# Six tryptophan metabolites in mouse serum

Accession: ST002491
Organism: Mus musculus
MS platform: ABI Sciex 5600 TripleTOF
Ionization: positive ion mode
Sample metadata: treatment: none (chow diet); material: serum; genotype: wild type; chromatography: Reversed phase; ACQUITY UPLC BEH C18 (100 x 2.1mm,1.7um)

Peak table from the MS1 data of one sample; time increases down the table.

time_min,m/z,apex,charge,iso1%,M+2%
11.10,814.8940,6.8e2,-,-,-
11.10,787.9254,5.5e2,-,-,-
11.10,573.2164,5.1e2,-,-,-
11.10,819.4016,3.0e2,-,-,-
11.14,409.1811,1.6e3,-,-,-
11.14,534.2495,1.1e3,-,-,-
11.14,512.2662,1.0e3,-,-,-
11.14,281.1087,7.7e2,-,-,-
11.18,243.1585,1.3e3,-,-,-
11.18,441.2425,1.2e3,-,-,-
11.18,519.2251,7.0e2,-,-,-
11.18,510.2805,5.1e2,-,-,-
11.18,554.2005,3.6e2,-,-,-
11.22,555.2477,1.3e3,-,-,-
11.22,436.2535,1.1e3,1,32,-
11.22,447.3103,1.1e3,-,-,-
11.22,775.9213,7.2e2,2,72,-
11.22,525.7452,6.7e2,-,-,-
11.22,567.2133,6.6e2,-,-,-
11.22,523.9036,4.4e2,-,-,-
11.22,276.6044,4.0e2,-,-,-
11.22,515.7428,3.1e2,-,-,-
11.27,570.2132,2.1e3,-,-,-
11.27,469.2396,2.0e3,-,-,-
11.27,455.2239,9.6e2,-,-,-
11.27,313.1999,7.6e2,-,-,-
11.27,786.9163,7.0e2,2,56,-
11.27,818.9024,6.5e2,-,-,-
11.27,355.1697,6.1e2,-,-,-
11.27,583.3392,5.1e2,-,-,-
11.27,485.2865,4.5e2,-,-,-
11.27,443.2126,3.6e2,-,-,-
11.31,309.1657,1.2e3,-,-,-
11.31,484.2901,7.6e2,-,-,-
11.31,526.2612,7.3e2,-,-,-
11.31,505.2748,6.7e2,2,87,-
11.31,287.1852,6.2e2,-,-,-
11.31,611.2205,5.6e2,-,-,-
11.31,375.2093,5.4e2,-,-,-
11.31,812.3854,4.8e2,-,-,-
11.31,534.7532,3.6e2,-,-,-
11.35,553.2918,1.5e3,-,-,-
11.35,613.2422,7.9e2,1,34,-
11.35,829.3999,5.9e2,2,98,-
11.35,504.2717,5.9e2,-,-,-
11.35,296.6173,3.2e2,-,-,-
11.35,450.2632,3.1e2,-,-,-
11.40,369.1875,1.7e3,1,22,-
11.40,466.2808,1.2e3,-,-,-
11.40,329.1955,7.2e2,-,-,-
11.40,585.3128,5.3e2,-,-,-
11.40,441.3375,5.2e2,-,-,-
11.40,427.2310,3.3e2,-,-,-
11.44,431.3141,1.7e3,-,-,-
11.44,545.2514,6.7e2,-,-,-
11.44,595.2436,4.3e2,-,-,-
11.48,671.3364,1.7e3,1,36,-
11.48,613.3357,1.5e3,1,43,-
11.48,469.2396,1.3e3,-,-,-
11.48,457.3291,4.8e2,-,-,-
11.48,298.1698,4.2e2,-,-,-
11.48,597.2352,3.7e2,-,-,-
11.48,544.3411,3.2e2,-,-,-
11.53,257.1740,2.1e3,-,-,-
11.53,437.3039,1.8e3,-,-,-
11.53,469.3290,1.3e3,-,-,-
11.53,520.3057,9.4e2,1,53,-
11.53,497.2792,6.5e2,-,-,-
11.53,523.2892,6.5e2,-,-,-
11.53,475.3375,6.3e2,-,-,-
11.53,130.9656,3.2e2,-,-,-
11.53,534.1969,2.8e2,-,-,-
11.57,447.3102,8.8e2,-,-,-
11.57,556.3270,8.1e2,1,42,-
11.57,505.3126,6.4e2,1,33,-
11.57,361.2215,4.8e2,-,-,-
11.61,463.3214,9.6e2,-,-,-
11.61,237.1486,8.2e2,-,-,-
11.61,277.1405,5.5e2,-,-,-
11.61,574.2127,4.8e2,-,-,-
11.61,553.2109,3.8e2,-,-,-
11.61,269.1360,3.6e2,-,-,-
11.61,280.6126,1.9e2,-,-,-
11.66,211.1691,1.7e3,-,-,-
11.66,193.1578,9.5e2,-,-,-
11.66,343.2100,6.7e2,-,-,-
11.66,578.3086,5.6e2,-,-,-
11.66,287.6126,4.2e2,-,-,-
11.66,281.1086,3.7e2,-,-,-
11.66,267.5993,1.9e2,-,-,-
11.70,423.1980,1.3e3,-,-,-
11.70,447.2566,8.5e2,-,-,-
11.70,485.3242,8.4e2,-,-,-
11.70,411.2381,5.5e2,-,-,-
11.70,467.3145,3.9e2,-,-,-
11.74,334.2575,2.2e3,-,-,-
11.74,251.1249,1.4e3,-,-,-
11.74,451.2737,1.9e2,-,-,-
11.79,563.3212,1.4e3,-,-,-
11.79,685.3209,7.7e2,-,-,-
11.79,644.3490,5.9e2,-,-,-
11.79,552.1973,5.0e2,-,-,-
11.79,448.3095,4.9e2,-,-,-
11.79,595.2329,4.7e2,-,-,-
11.79,158.9609,4.4e2,-,-,-
11.79,537.2645,2.8e2,-,-,-
11.79,61.0392,1.6e2,-,-,-
11.83,545.3123,1.6e3,-,-,-
11.83,645.3238,1.0e3,-,-,-
11.83,453.2079,9.5e2,-,-,-
11.83,580.3468,8.0e2,-,-,-
11.83,571.3225,3.9e2,-,-,-
11.83,455.3521,3.1e2,-,-,-
11.83,661.3542,1.8e2,-,-,-
11.87,473.3232,1.6e3,-,-,-
11.87,497.2866,8.6e2,-,-,-
11.87,601.2637,8.0e2,-,-,-
11.87,513.2899,6.5e2,-,-,-
11.87,495.2761,4.2e2,-,-,-
11.87,279.1568,3.8e2,-,-,-
11.87,211.1328,2.3e2,-,-,-
11.92,522.3236,1.2e3,1,35,-
11.92,431.3137,1.1e3,-,-,-
11.92,345.2061,2.7e2,-,-,-
11.96,643.3428,2.1e3,-,-,-
11.96,337.1979,1.6e3,-,-,-
11.96,471.3079,1.4e3,-,-,-
11.96,451.2525,7.5e2,-,-,-
11.96,450.2681,7.4e2,-,-,-
11.96,437.2117,5.2e2,-,-,-
11.96,466.2857,4.9e2,-,-,-
11.96,453.2983,4.5e2,-,-,-
11.96,291.1559,3.9e2,-,-,-
12.00,415.2321,2.1e3,1,26,-
12.00,489.3199,1.0e3,1,30,-
12.00,478.3010,7.8e2,-,-,-
12.00,239.1630,3.7e2,-,-,-
12.00,475.3374,3.1e2,-,-,-
12.04,342.2634,2.1e3,-,-,-
12.04,383.2933,1.9e3,1,30,-
12.04,433.2404,1.3e3,-,-,-
12.04,401.3033,1.3e3,-,-,-
12.04,441.2473,1.1e3,-,-,-
12.04,369.1863,9.7e2,-,-,-
12.04,347.2725,8.9e2,-,-,-
12.04,366.2859,8.0e2,-,-,-
12.04,479.2686,6.0e2,-,-,-
12.04,459.3066,5.9e2,-,-,-
12.04,221.1530,4.6e2,-,-,-
12.04,543.3248,3.3e2,-,-,-
12.04,424.2923,3.2e2,-,-,-
12.04,460.2485,2.1e2,-,-,-
12.04,162.0753,1.9e2,-,-,-
12.09,447.3447,1.8e3,1,40,-
12.09,365.2838,1.3e3,-,-,-
12.09,509.2907,1.2e3,1,53,-
12.09,447.3100,1.1e3,-,-,-
12.09,580.3533,9.4e2,-,-,-
12.09,494.2912,9.0e2,-,-,-
12.09,607.2884,8.5e2,-,-,-
12.09,565.2825,8.2e2,1,54,-
12.09,476.2805,7.5e2,-,-,-
12.09,513.2972,5.9e2,-,-,-
12.09,423.2855,5.5e2,-,-,-
12.09,397.3101,3.9e2,-,-,-
12.09,536.2306,2.4e2,-,-,-
12.13,527.3005,2.1e3,1,37,30
12.13,534.3145,1.7e3,1,39,-
12.13,585.3040,1.5e3,1,41,-
12.13,377.2287,1.5e3,-,-,-
12.13,411.3248,1.4e3,1,44,-
12.13,673.3558,7.5e2,-,-,-
12.13,570.2016,7.5e2,-,-,-
12.13,505.3474,6.2e2,-,-,-
12.13,393.3136,6.0e2,-,-,-
12.13,495.2861,5.3e2,-,-,-
12.13,616.2395,4.2e2,-,-,-
12.13,617.2404,4.2e2,-,-,-
12.13,413.2640,3.5e2,-,-,-
12.13,518.2550,2.6e2,-,-,-
12.13,470.3329,2.4e2,-,-,-
12.13,83.9964,2.3e2,-,-,-
12.17,429.3341,1.5e3,1,39,-
12.17,631.3420,1.3e3,-,-,-
12.17,386.2894,1.3e3,-,-,-
12.17,561.2468,9.7e2,1,57,-
12.17,283.1906,8.6e2,-,-,-
12.17,573.1996,7.7e2,-,-,-
12.17,645.3599,7.3e2,-,-,-
12.17,439.3187,6.5e2,-,-,-
12.17,630.3330,4.4e2,-,-,-
12.17,337.2424,3.9e2,-,-,-
12.22,319.2261,2.2e3,-,-,-
12.22,457.3306,1.3e3,1,30,-
12.22,829.5492,8.0e2,-,-,-
12.22,68.0113,7.8e2,-,-,-
12.22,467.2234,7.0e2,-,-,-
12.22,213.1090,3.4e2,-,-,-
12.22,124.9639,2.2e2,-,-,-
12.26,297.1667,2.1e3,-,-,-
